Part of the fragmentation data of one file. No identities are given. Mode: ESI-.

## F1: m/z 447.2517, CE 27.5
strong (>30%): 279.233
medium (5-30%): 78.958 110.984 167.011 280.236 447.251

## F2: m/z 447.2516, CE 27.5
strong (>30%): 279.233
medium (5-30%): 78.958 110.984 280.236 447.252
weak (<5%): 167.011 185.022

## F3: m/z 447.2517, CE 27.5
strong (>30%): 279.233
medium (5-30%): 78.958 280.236
weak (<5%): 110.984 447.252

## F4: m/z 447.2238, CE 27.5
strong (>30%): 59.013
medium (5-30%): 71.013 89.023 227.035 254.022 255.030 284.031 285.040
weak (<5%): 119.034 179.055 284.067

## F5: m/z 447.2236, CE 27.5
strong (>30%): 59.013 71.013 73.028 85.028 89.023 101.023 113.023 161.045 447.223
medium (5-30%): 55.018 57.033 83.013 95.013 97.028 99.008 125.024 159.029 315.181
weak (<5%): 87.008 119.034 131.034 149.045

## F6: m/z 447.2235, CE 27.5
strong (>30%): 59.013 71.012 85.028 101.023 113.023 161.045 270.053 285.076 315.181 447.223
medium (5-30%): 57.033 73.028 83.013 88.987 89.023 95.013 97.029 99.008 119.034 125.023 143.034 159.029 211.133 255.030 271.024 300.027 301.035
weak (<5%): 316.184

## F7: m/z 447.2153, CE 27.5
strong (>30%): 78.958 152.995
medium (5-30%): 96.968 171.005 447.215

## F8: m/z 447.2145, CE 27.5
strong (>30%): 78.958 152.995
medium (5-30%): 96.968 447.214

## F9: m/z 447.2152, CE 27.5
strong (>30%): 78.958 152.995
medium (5-30%): 96.968 149.000 447.214

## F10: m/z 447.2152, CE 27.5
strong (>30%): 78.958 152.995
medium (5-30%): 96.968 447.216
weak (<5%): 171.006

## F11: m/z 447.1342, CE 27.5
strong (>30%): 78.958 447.134
medium (5-30%): 149.000
weak (<5%): 96.968 158.925 179.011 431.102

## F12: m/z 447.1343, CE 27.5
strong (>30%): 78.958 447.134
medium (5-30%): 149.000 152.995
weak (<5%): 59.012 96.968 179.011 431.102

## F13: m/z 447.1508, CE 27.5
strong (>30%): 59.013
medium (5-30%): 153.018 168.042 183.066

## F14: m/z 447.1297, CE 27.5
strong (>30%): 125.023 151.003 447.133
medium (5-30%): 57.033 59.012 65.002 71.012 83.013 85.028 89.023 101.023 107.013 109.029 113.023 137.023 149.045 153.018 165.018 167.034 169.014 178.998 181.014 255.029 265.108 271.025 285.076 300.028 301.035

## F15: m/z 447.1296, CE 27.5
strong (>30%): 243.066
medium (5-30%): 91.018 108.021 123.008 135.008 152.011 244.069
weak (<5%): 137.024

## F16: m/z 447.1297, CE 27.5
strong (>30%): 125.023 151.003 447.133
medium (5-30%): 57.033 59.012 65.002 71.012 83.013 85.028 89.023 101.023 107.013 109.029 113.023 137.023 149.045 153.018 165.018 167.034 169.014 178.998 181.014 255.029 265.108 271.025 285.076 300.028 301.035

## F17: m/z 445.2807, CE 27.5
strong (>30%): 59.013
medium (5-30%): 209.118 311.222
weak (<5%): 96.959

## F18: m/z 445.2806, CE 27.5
strong (>30%): 59.013
medium (5-30%): 96.959 209.118 311.223

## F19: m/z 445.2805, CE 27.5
strong (>30%): 59.013
medium (5-30%): 78.958 96.959 152.995 311.222

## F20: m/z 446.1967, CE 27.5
strong (>30%): 85.039 128.034 157.061 271.025 300.027 301.035 320.092
medium (5-30%): 59.013 71.013 78.985 87.055 88.039 127.050 135.056 151.003 152.082 174.022 178.998 179.045 196.072 243.029 255.030 268.094 286.104 302.081 321.095 446.200
weak (<5%): 102.001

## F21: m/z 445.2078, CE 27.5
strong (>30%): 209.118
medium (5-30%): 59.013 210.121 253.093
weak (<5%): 71.013 101.023

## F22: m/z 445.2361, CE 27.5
strong (>30%): 277.217
medium (5-30%): 78.958 110.984 167.011 278.220 445.236

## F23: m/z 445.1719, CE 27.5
strong (>30%): 57.033 59.013 71.013 89.023 179.070
medium (5-30%): 81.033 85.028 99.044 101.023 113.023 119.034 125.023 137.024 138.032 151.039 152.047 161.044 167.071 169.014 179.055 209.118 223.061 227.093 265.073 385.116 427.125
weak (<5%): 153.091 221.082

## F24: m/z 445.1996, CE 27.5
strong (>30%): 59.013
medium (5-30%): 78.958 149.000 205.159 355.168 385.179

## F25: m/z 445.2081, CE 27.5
strong (>30%): 59.013
medium (5-30%): 71.013 89.023 101.023 113.023 119.034 179.056 209.082
weak (<5%): 265.072 427.124

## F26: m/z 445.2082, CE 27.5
strong (>30%): 209.118
medium (5-30%): 59.013 71.013 101.023 210.121 253.093
weak (<5%): 89.023

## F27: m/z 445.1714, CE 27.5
strong (>30%): 59.013
medium (5-30%): 71.013 73.028 101.023 161.044 241.087 255.029 283.025
weak (<5%): 85.028 113.024 225.056

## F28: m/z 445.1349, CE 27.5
strong (>30%): 71.013 85.028 101.023 107.049 113.023 161.044 401.145 445.134
medium (5-30%): 59.012 73.028 83.012 89.023 99.007 151.039 169.013 223.144 396.865

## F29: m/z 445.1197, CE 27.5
strong (>30%): 59.013 75.007 103.003
medium (5-30%): 71.012 89.023 101.023
weak (<5%): 341.107

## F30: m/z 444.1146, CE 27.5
strong (>30%): 106.065 150.055 444.115
medium (5-30%): 59.013 71.013 75.007 85.028 113.023 135.029 194.045 209.118 249.061 267.072 400.125
weak (<5%): 99.008

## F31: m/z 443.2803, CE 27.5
strong (>30%): 235.097 443.280
medium (5-30%): 70.083 125.060 151.039 180.042 221.081 236.104 247.097 249.113
weak (<5%): 261.114

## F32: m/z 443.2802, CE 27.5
strong (>30%): 235.097 443.280
medium (5-30%): 151.039 180.042 236.104 249.113
weak (<5%): 195.837 220.135 264.761 441.439

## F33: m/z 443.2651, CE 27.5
strong (>30%): 59.013
medium (5-30%): 309.205
weak (<5%): 70.032 207.102

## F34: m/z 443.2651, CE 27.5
strong (>30%): 59.013
medium (5-30%): 96.959 197.118 309.207
weak (<5%): 69.953

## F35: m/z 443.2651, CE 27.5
strong (>30%): 59.013
medium (5-30%): 96.959 197.118 309.207
weak (<5%): 69.953

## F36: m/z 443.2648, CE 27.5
strong (>30%): 59.013

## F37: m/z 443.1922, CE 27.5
strong (>30%): 59.013 443.192
medium (5-30%): 69.885 71.012 85.028 89.023 101.023 113.023 119.034 281.139
weak (<5%): 57.033 63.990 69.881 72.992 73.028 83.013 87.007 95.012 99.008 107.126 111.044 130.145 149.044 193.050 249.113 267.072 267.124 393.477

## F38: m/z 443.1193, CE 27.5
strong (>30%): 151.075 195.066
medium (5-30%): 59.012 81.033 125.023 219.066 237.076 399.130
weak (<5%): 111.044 196.069

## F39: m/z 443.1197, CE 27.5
strong (>30%): 59.013 85.028 113.023 134.036 193.050 249.061 267.072 443.119
medium (5-30%): 71.013 72.992 73.028 75.007 87.008 89.023 95.013 99.008 117.033 125.024 135.045 136.016 149.045 149.060 160.016 163.076 175.039 231.103 311.113
weak (<5%): 425.108

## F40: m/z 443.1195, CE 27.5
strong (>30%): 134.036 149.045 163.076 193.050 249.061 267.071 443.119
medium (5-30%): 59.013 71.012 73.028 75.008 85.028 87.008 89.023 99.008 113.023 122.036 160.015 165.039 175.039 425.108
weak (<5%): 72.992 117.034 268.075

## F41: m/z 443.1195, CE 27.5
strong (>30%): 71.013 113.023 134.036 193.050 249.061 267.072 443.119
medium (5-30%): 59.012 72.992 75.007 85.028 87.008 89.023 99.008 117.034 149.044 160.016 175.039 268.075
weak (<5%): 57.033 95.013 149.058 163.076 425.111

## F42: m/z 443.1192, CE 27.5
strong (>30%): 75.007 165.040
medium (5-30%): 59.013 71.012 129.018

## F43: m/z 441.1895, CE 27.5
strong (>30%): 59.012 71.013 72.992 125.023 441.191
medium (5-30%): 73.028 75.007 75.909 85.028 111.008 139.002 149.008 169.013 205.034 231.797

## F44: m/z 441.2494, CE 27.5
strong (>30%): 59.013
weak (<5%): 71.013 101.023

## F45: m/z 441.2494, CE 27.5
strong (>30%): 59.013
medium (5-30%): 71.013 101.023

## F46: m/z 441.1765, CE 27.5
strong (>30%): 59.013 71.013 89.023 101.023 169.013 441.177
medium (5-30%): 85.028 109.028 113.023 119.034 125.023 133.065 139.075 161.045 205.123 289.072 330.132 331.139 397.187
weak (<5%): 72.992 73.028 83.012 95.013 149.059

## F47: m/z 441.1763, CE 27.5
strong (>30%): 59.013 219.102
medium (5-30%): 71.012 85.028 113.023 149.024 164.047 196.037 220.106 316.153 441.177
weak (<5%): 75.007 125.023 135.044

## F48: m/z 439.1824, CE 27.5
strong (>30%): 71.013 75.008 85.028 113.023 439.182
medium (5-30%): 57.033 59.013 72.992 73.028 87.008 99.008 101.023 125.023 149.008 187.075 307.119
weak (<5%): 55.018 83.013 95.012 115.003 137.023 150.031 151.039 165.055 175.024 202.064 263.127 263.151

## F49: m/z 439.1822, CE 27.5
strong (>30%): 85.028 439.182
medium (5-30%): 57.033 59.013 71.013 72.992 75.007 87.008 99.008 101.023 113.023
weak (<5%): 55.018 73.028 83.013 89.023 95.013 114.027 115.002 117.019 125.023 129.018 149.008 161.045 175.024 263.151 313.056

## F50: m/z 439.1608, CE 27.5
strong (>30%): 150.031 165.055 195.066
medium (5-30%): 59.013 71.013 73.028 83.013 85.028 101.023 113.023 125.023 137.023 149.023 161.045 165.018 180.042 235.118 301.037 331.119 391.140 397.171
weak (<5%): 121.029 122.037 151.039 196.069 243.087 289.072

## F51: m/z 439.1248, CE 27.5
strong (>30%): 134.036 307.119
medium (5-30%): 59.013 87.008 97.065 103.003 112.987 119.049 133.029 135.044 161.023 163.039 177.019 178.026 275.093 308.122

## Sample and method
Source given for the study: Indigofera bungeana
Instrument: Q Exactive
Project: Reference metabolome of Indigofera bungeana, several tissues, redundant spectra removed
